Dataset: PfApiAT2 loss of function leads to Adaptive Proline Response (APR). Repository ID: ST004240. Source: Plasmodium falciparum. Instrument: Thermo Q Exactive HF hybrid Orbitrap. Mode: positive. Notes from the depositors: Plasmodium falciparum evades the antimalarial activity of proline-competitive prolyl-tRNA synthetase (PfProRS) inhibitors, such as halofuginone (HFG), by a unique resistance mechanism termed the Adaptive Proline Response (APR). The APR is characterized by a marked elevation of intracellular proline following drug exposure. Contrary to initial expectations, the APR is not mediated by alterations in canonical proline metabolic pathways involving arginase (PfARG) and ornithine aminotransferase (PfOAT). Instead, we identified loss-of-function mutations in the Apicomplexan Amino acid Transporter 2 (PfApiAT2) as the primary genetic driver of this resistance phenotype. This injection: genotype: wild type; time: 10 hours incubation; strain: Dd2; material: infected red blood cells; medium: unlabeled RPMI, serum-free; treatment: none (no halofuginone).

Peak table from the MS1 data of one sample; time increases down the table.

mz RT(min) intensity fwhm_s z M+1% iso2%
142.122 4.95 3.0e5 12 - - -
102.128 4.95 2.7e6 14 - - -
124.087 4.96 2.2e6 1 - - -
137.041 4.96 1.9e6 3 - - -
122.097 4.97 1.7e6 4 1 10 -
196.094 4.97 8.6e5 6 - - -
138.042 4.98 2.8e6 2 - - -
122.097 4.98 1.9e6 1 - - -
83.060 4.99 6.5e5 2 - - -
104.107 4.99 3.7e5 2 - - -
137.229 4.99 3.6e5 2 - - -
147.076 5.00 3.5e5 15 - - -
463.391 5.00 3.6e5 2 1 37 -
742.537 5.00 2.8e5 2 1 49 -
435.359 5.01 5.7e5 3 - - -
795.515 5.02 6.8e5 3 - - -
173.021 5.02 2.8e5 2 - - -
653.549 5.03 1.5e6 3 1 50 15
629.490 5.03 5.6e5 3 1 36 35
649.518 5.03 5.3e5 3 1 62 -
493.292 5.03 3.9e5 3 1 29 -
613.517 5.03 3.5e5 3 1 41 -
793.499 5.03 3.1e5 3 1 70 -
629.549 5.03 9.4e5 3 1 46 14
766.557 5.04 3.6e6 3 1 41 10
775.546 5.04 3.1e6 3 1 38 21
597.487 5.04 3.0e6 3 1 48 -
623.502 5.04 2.5e6 3 1 42 -
749.531 5.04 2.2e6 3 1 45 14
339.289 5.04 2.2e6 3 1 22 4
549.488 5.04 2.1e6 3 1 32 8
764.542 5.04 2.0e6 3 1 41 -
788.542 5.04 2.0e6 3 1 44 -
651.534 5.04 1.9e6 3 1 51 -
773.531 5.04 1.9e6 3 1 45 -
589.519 5.04 1.8e6 3 1 49 -
591.534 5.04 1.8e6 3 1 48 11
771.515 5.04 1.5e6 3 1 51 -
563.503 5.04 1.4e6 3 1 50 9
797.530 5.04 1.3e6 3 1 42 -
747.516 5.04 1.1e6 3 1 48 -
769.499 5.04 7.1e5 3 1 52 -
587.503 5.04 6.6e5 3 1 39 -
799.545 5.04 6.0e5 3 - - -
313.273 5.04 5.9e5 4 1 16 -
337.273 5.04 5.8e5 4 1 28 -
621.487 5.04 5.5e5 3 - - -
786.527 5.04 5.3e5 3 1 46 -
762.527 5.04 5.3e5 3 1 35 -
655.507 5.04 4.6e5 3 1 42 28
745.501 5.04 4.3e5 3 1 47 -
796.518 5.04 4.3e5 3 - - -
467.373 5.04 4.2e5 2 1 41 -
475.281 5.04 4.1e5 3 1 30 -
615.534 5.04 2.8e5 3 1 36 -
547.472 5.04 2.8e5 3 1 34 -
493.388 5.04 5.1e5 2 1 37 -
571.472 5.04 3.1e5 3 1 39 -
595.472 5.04 2.8e5 3 1 50 -
669.179 5.04 1.9e6 2 1 46 39
652.152 5.04 7.0e5 5 1 32 30
98.512 5.05 4.1e5 2 - - -
124.087 5.07 2.0e6 3 - - -
449.148 5.07 3.0e5 2 1 21 -
573.358 5.07 2.8e5 3 2 58 -
182.104 5.08 4.4e5 3 1 8 -
102.128 5.08 3.2e6 3 1 7 -
182.985 5.08 8.8e5 2 - - -
711.200 5.08 7.8e5 7 1 46 42
141.958 5.08 7.5e5 1 - - -
172.956 5.08 5.8e5 1 - - -
98.512 5.08 4.8e5 1 - - -
725.241 5.08 4.7e5 3 1 38 32
695.214 5.08 4.1e5 2 1 38 -
131.930 5.08 3.6e5 1 - - -
143.154 5.08 2.9e5 11 - - -
124.087 5.11 2.5e6 3 - - -
499.314 5.12 4.2e5 4 1 20 -
163.133 5.12 1.4e6 2 - - -
214.085 5.12 6.8e5 30 - - -
108.081 5.13 9.8e5 5 - - -
130.159 5.13 9.7e5 5 - - -
124.087 5.14 2.6e6 1 - - -
368.292 5.14 3.0e5 4 - - -
163.133 5.14 1.5e6 4 - - -
118.065 5.14 9.8e5 17 - - -
483.376 5.14 3.0e5 6 2 69 -
323.234 5.15 5.0e5 3 1 20 -
108.081 5.16 9.5e5 3 - - -
124.087 5.17 2.7e6 2 - - -
102.128 5.17 2.1e6 2 - - -
144.982 5.17 5.5e5 4 - - -
146.980 5.17 3.0e5 1 - - -
284.331 5.17 2.7e6 2 1 21 2
130.159 5.17 2.1e6 2 1 9 -
268.104 5.17 1.3e6 2 1 11 -
669.179 5.17 1.1e6 2 1 41 33
177.050 5.17 6.9e5 2 - - -
110.020 5.17 6.4e5 2 - - -
202.216 5.17 4.8e5 2 - - -
138.043 5.17 4.1e5 2 - - -
104.107 5.17 3.9e5 2 - - -
168.065 5.17 3.5e5 2 - - -
150.055 5.17 3.3e5 2 - - -
123.081 5.17 3.2e5 12 - - -
250.987 5.17 3.1e5 2 - - -
651.145 5.18 8.7e5 15 - - -
146.081 5.18 3.2e5 24 - - -
131.930 5.18 6.7e5 3 - - -
338.341 5.18 6.6e5 2 1 27 -
113.964 5.18 5.1e5 3 - - -
288.289 5.18 4.8e5 2 1 21 -
124.087 5.19 2.8e6 2 - - -
182.985 5.19 1.7e6 3 1 4 16
141.958 5.19 1.5e6 3 - - -
98.512 5.19 1.4e6 3 - - -
172.956 5.19 1.1e6 3 - - -
159.969 5.19 6.7e5 3 - - -
174.953 5.19 3.5e5 3 - - -
213.983 5.19 2.8e5 2 - - -
102.128 5.20 1.7e6 5 - - -
595.371 5.20 2.9e5 5 1 38 -
300.201 5.23 6.9e5 9 1 15 10
124.087 5.27 2.6e6 3 - - -
283.175 5.27 7.0e5 9 - - -
521.327 5.27 5.0e5 6 1 34 -
214.079 5.27 3.7e5 42 - - -
305.157 5.27 4.2e5 9 - - -
521.828 5.28 3.1e5 7 2 54 -
137.046 5.29 2.8e6 2 - - -
102.128 5.29 1.5e6 1 - - -
284.331 5.29 1.4e6 1 1 19 -
130.159 5.29 1.3e6 1 1 8 -
182.985 5.29 1.2e6 1 - - -
141.958 5.29 8.7e5 1 - - -
172.956 5.29 5.8e5 1 - - -
98.512 5.29 4.7e5 1 - - -
131.930 5.29 3.6e5 1 - - -
159.969 5.29 3.4e5 1 - - -
505.389 5.29 5.5e5 5 2 50 -
125.071 5.29 2.8e5 21 - - -
124.087 5.30 3.0e6 2 - - -
230.140 5.30 1.9e6 23 - - -
108.081 5.30 9.5e5 8 - - -
447.282 5.30 4.1e5 5 2 50 -
653.141 5.30 3.0e5 9 - - -
182.985 5.32 1.4e6 2 1 4 -
141.958 5.32 1.0e6 2 - - -
131.930 5.33 5.0e5 2 - - -
101.071 5.33 4.8e5 24 - - -
339.289 5.33 7.5e5 4 - - -
124.087 5.33 2.9e6 2 - - -
674.134 5.34 4.8e5 21 1 37 -
159.969 5.34 4.0e5 1 - - -
223.988 5.34 3.4e5 24 - - -
118.065 5.35 9.7e5 12 - - -
165.113 5.35 7.5e5 25 - - -
172.956 5.35 6.6e5 1 - - -
131.930 5.35 4.3e5 1 - - -
214.081 5.35 4.1e5 30 - - -
98.512 5.35 3.9e5 1 - - -
104.107 5.35 3.1e5 2 - - -
123.081 5.35 3.1e5 11 - - -
495.308 5.37 2.3e6 3 1 27 -
513.319 5.37 1.9e6 3 1 27 4
341.304 5.37 1.3e6 3 1 24 3
477.297 5.37 1.1e6 3 1 27 5
535.301 5.38 5.3e5 3 1 26 7
475.281 5.39 6.3e5 3 1 30 -
107.070 5.39 3.1e5 18 - - -
493.292 5.39 1.1e6 3 1 29 -
511.303 5.39 9.1e5 3 1 31 -
533.285 5.39 2.8e5 3 1 39 -
550.629 5.40 3.5e5 4 1 40 -
684.162 5.41 4.7e5 9 1 44 -
284.098 5.41 3.3e5 8 1 13 -
83.060 5.41 3.1e5 8 - - -
124.087 5.41 2.5e6 2 - - -
543.340 5.42 4.6e5 5 2 60 -
152.056 5.43 2.2e6 1 - - -
467.276 5.43 2.0e6 3 1 25 3
485.287 5.43 1.4e6 3 1 23 5
313.273 5.43 1.2e6 3 1 22 -
449.266 5.43 1.1e6 3 1 28 6
507.269 5.43 3.7e5 3 1 34 -
163.133 5.44 1.5e6 2 - - -
721.229 5.44 6.2e5 6 1 49 -
527.403 5.44 4.4e5 4 1 26 -
776.557 5.45 3.4e6 3 1 51 -
774.541 5.45 1.7e6 3 1 50 -
614.180 5.45 1.3e6 28 1 39 -
469.296 5.45 2.8e5 5 - - -
338.341 5.45 3.6e5 1 1 20 -
778.572 5.46 3.0e6 4 1 47 -
780.588 5.46 2.6e6 4 1 48 12
163.133 5.46 1.5e6 1 - - -
83.616 5.46 3.7e5 3 - - -
748.526 5.47 2.2e6 3 1 42 -
108.081 5.48 6.6e5 9 - - -
738.542 5.48 2.9e5 3 1 43 -
